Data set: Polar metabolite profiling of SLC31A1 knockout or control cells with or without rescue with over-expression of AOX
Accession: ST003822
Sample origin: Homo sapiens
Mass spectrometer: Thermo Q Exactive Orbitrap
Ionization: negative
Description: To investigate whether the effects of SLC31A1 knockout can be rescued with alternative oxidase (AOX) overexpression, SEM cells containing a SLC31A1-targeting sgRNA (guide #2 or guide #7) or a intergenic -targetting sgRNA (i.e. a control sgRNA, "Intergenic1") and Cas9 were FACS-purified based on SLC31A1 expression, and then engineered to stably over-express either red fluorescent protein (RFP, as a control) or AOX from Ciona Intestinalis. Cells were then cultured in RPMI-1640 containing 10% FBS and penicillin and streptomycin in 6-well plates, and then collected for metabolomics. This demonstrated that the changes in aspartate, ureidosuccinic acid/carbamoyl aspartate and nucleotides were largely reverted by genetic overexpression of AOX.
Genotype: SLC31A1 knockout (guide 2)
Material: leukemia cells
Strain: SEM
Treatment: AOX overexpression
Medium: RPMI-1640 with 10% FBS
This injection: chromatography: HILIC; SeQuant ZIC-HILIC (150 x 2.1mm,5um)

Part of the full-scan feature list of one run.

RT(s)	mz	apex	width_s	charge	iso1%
482	371.047	3.8e5	6	-	-
482	246.047	3.6e5	9	-	-
482	311.052	2.8e5	10	-	-
482	384.051	2.1e5	9	-	-
482	515.089	2.0e5	22	-	-
482	312.066	2.0e5	4	-	-
482	228.000	2.0e5	7	-	-
482	374.081	1.9e5	17	-	-
482	230.067	1.9e5	12	-	-
482	433.063	1.8e5	4	-	-
482	333.083	1.7e5	4	-	-
482	375.058	1.6e5	4	-	-
482	385.052	1.4e5	4	-	-
482	276.072	1.3e5	4	-	-
483	405.029	8.2e4	9	-	-
484	383.047	1.5e6	8	-	-
484	391.033	1.5e6	10	-	-
484	249.025	1.5e6	43	-	-
484	118.051	1.2e6	19	-	-
484	85.029	1.0e6	28	-	-
484	130.023	9.7e5	9	-	-
484	288.041	5.4e5	13	-	-
484	86.001	3.8e5	10	-	-
484	196.986	3.5e5	9	-	-
484	285.026	3.4e5	17	-	-
484	216.993	2.6e5	10	-	-
484	364.058	2.3e5	12	-	-
484	382.063	2.3e5	4	-	-
484	314.026	2.2e5	4	-	-
484	316.037	2.1e5	15	-	-
484	441.036	1.8e5	4	-	-
484	497.025	1.7e5	4	-	-
484	359.022	1.3e5	6	-	-
485	404.044	9.4e4	19	-	-
485	116.007	9.4e5	13	-	-
485	362.041	8.4e5	10	-	-
485	345.028	4.8e5	12	1	7
485	192.040	3.8e5	7	-	-
485	293.040	3.6e5	6	-	-
485	124.988	3.5e5	7	-	-
485	275.013	2.8e5	3	-	-
485	313.019	2.8e5	7	-	-
485	403.062	2.5e5	12	-	-
485	193.024	2.4e5	6	-	-
485	262.057	2.1e5	3	-	-
485	187.025	2.0e5	6	-	-
485	437.105	2.0e5	4	-	-
485	286.029	1.4e5	4	-	-
485	404.088	1.3e5	4	-	-
485	245.078	1.2e5	4	-	-
485	255.015	1.2e5	4	-	-
486	291.084	1.1e6	30	1	18
487	140.983	8.6e5	13	-	-
487	235.046	8.3e5	15	1	17
487	353.054	4.1e5	36	-	-
487	323.079	3.8e5	6	-	-
487	390.036	3.4e5	9	-	-
487	299.022	2.9e5	7	-	-
487	379.070	2.7e5	9	-	-
487	351.075	2.2e5	8	-	-
487	379.033	2.1e5	10	-	-
487	395.064	2.1e5	12	-	-
487	325.079	1.9e5	4	-	-
487	312.066	1.8e5	4	-	-
487	333.063	1.8e5	7	-	-
487	409.044	1.7e5	7	-	-
487	222.992	1.6e5	4	-	-
487	350.042	1.5e5	4	-	-
487	392.037	1.4e5	10	-	-
487	358.016	1.3e5	6	-	-
487	578.950	1.2e5	4	-	-
487	246.034	1.2e5	4	-	-
487	469.083	1.2e5	10	-	-
487	286.920	1.1e5	4	-	-
488	191.039	1.3e6	19	-	-
488	336.058	1.1e6	16	-	-
488	317.033	8.0e5	14	-	-
488	145.025	7.1e5	10	-	-
488	83.014	5.3e5	34	-	-
488	334.059	4.2e5	16	-	-
488	358.040	3.4e5	9	-	-
488	362.053	2.8e5	7	-	-
488	172.025	2.7e5	22	-	-
488	375.999	2.4e5	10	-	-
488	250.029	1.9e5	4	-	-
488	331.029	1.8e5	24	-	-
488	326.073	1.8e5	4	-	-
488	322.048	1.6e5	24	-	-
488	309.083	1.5e5	4	-	-
488	323.008	1.4e5	6	-	-
488	546.959	1.4e5	4	-	-
488	283.045	1.3e5	9	-	-
488	344.030	1.3e5	7	-	-
488	283.068	1.2e5	6	-	-
488	439.072	1.2e5	3	-	-
488	381.031	1.1e5	6	-	-
488	453.090	1.1e5	4	-	-
488	290.069	1.1e5	4	-	-
488	343.068	1.0e5	3	-	-
488	370.063	9.9e4	4	-	-
488	378.037	9.8e4	3	-	-
490	373.078	8.8e5	19	-	-
490	323.043	6.1e5	19	-	-
490	145.034	5.1e5	9	-	-
490	148.994	4.4e5	33	-	-
490	100.040	4.2e5	42	-	-
490	174.013	2.2e5	34	-	-
490	325.042	1.7e5	14	-	-
490	319.079	1.6e5	4	-	-
490	307.034	1.4e5	5	-	-
490	407.064	1.3e5	4	-	-
490	305.033	1.3e5	10	-	-
490	366.970	1.2e5	3	-	-
490	329.052	1.0e5	4	-	-
490	318.066	1.0e5	4	-	-
490	401.085	9.9e4	4	-	-
490	242.177	9.8e4	4	-	-
490	382.965	9.6e4	4	-	-
490	332.032	9.5e4	4	-	-
491	135.073	2.4e5	9	-	-
491	246.023	1.9e5	8	-	-
491	162.041	1.8e5	11	-	-
491	365.073	1.5e5	12	1	31
491	222.992	1.4e5	6	-	-
491	230.987	1.1e5	4	-	-
491	393.048	8.2e4	4	-	-
491	359.044	7.3e4	4	-	-
493	144.968	1.5e6	13	-	-
493	139.985	1.1e6	16	-	-
493	229.036	2.0e5	23	-	-
493	86.025	1.8e5	12	-	-
493	323.008	1.2e5	4	-	-
493	279.037	1.1e5	9	-	-
493	241.035	1.1e5	7	-	-
493	250.065	8.2e4	4	-	-
493	318.035	8.2e4	13	-	-
493	506.981	8.2e4	13	-	-
493	238.979	8.1e4	4	-	-
493	378.998	7.6e4	15	-	-
493	333.028	7.5e4	4	-	-
493	330.062	7.2e4	9	-	-
494	305.052	1.1e6	17	-	-
494	201.041	7.0e5	21	-	-
494	232.055	4.1e5	11	-	-
494	253.057	4.0e5	6	-	-
494	351.038	3.5e5	15	-	-
494	363.093	2.6e5	26	-	-
494	381.049	2.4e5	11	-	-
494	153.031	2.2e5	12	-	-
494	291.052	1.7e5	4	-	-
494	162.969	1.7e5	11	-	-
494	233.056	1.5e5	4	-	-
494	431.064	1.4e5	8	-	-
494	112.999	1.3e5	14	-	-
494	290.088	1.0e5	4	-	-
494	491.104	9.6e4	6	-	-
494	377.054	9.2e4	4	-	-
494	277.038	7.7e4	9	-	-
496	169.014	1.6e6	15	-	-
496	151.004	8.2e5	15	-	-
496	165.020	4.5e5	25	-	-
496	163.017	3.1e5	9	-	-
496	141.019	3.0e5	33	-	-
496	273.073	2.6e5	15	-	-
496	362.054	1.4e5	8	-	-
496	311.052	1.3e5	6	-	-
496	369.013	1.3e5	6	-	-
496	350.976	9.1e4	5	-	-
496	247.995	9.1e4	5	-	-
496	495.079	8.5e4	14	-	-
497	145.032	3.3e5	5	-	-
497	123.009	2.9e5	28	-	-
497	135.037	2.4e5	14	-	-
497	267.072	2.2e5	8	-	-
497	166.999	1.6e5	11	-	-
497	166.054	1.5e5	24	-	-
497	213.041	1.4e5	8	-	-
497	138.986	1.4e5	11	-	-
497	307.067	1.2e5	9	-	-
497	321.028	1.2e5	8	-	-
497	418.996	1.2e5	5	-	-
497	141.030	1.0e5	9	-	-
497	361.041	9.8e4	12	-	-
497	359.063	8.6e4	6	-	-
497	280.029	7.4e4	6	-	-
497	408.086	7.1e4	5	-	-
499	201.052	5.3e5	15	-	-
499	135.071	3.0e5	17	-	-
499	179.020	2.6e5	27	-	-
499	264.073	2.6e5	21	-	-
499	201.982	2.5e5	14	-	-
499	467.084	2.1e5	9	-	-
499	173.046	1.7e5	6	-	-
499	350.055	1.6e5	6	-	-
499	170.018	1.3e5	11	-	-
499	163.080	1.2e5	12	-	-
499	463.110	1.2e5	21	-	-
499	242.177	1.1e5	8	-	-
499	125.007	1.1e5	8	-	-
499	405.085	1.1e5	9	-	-
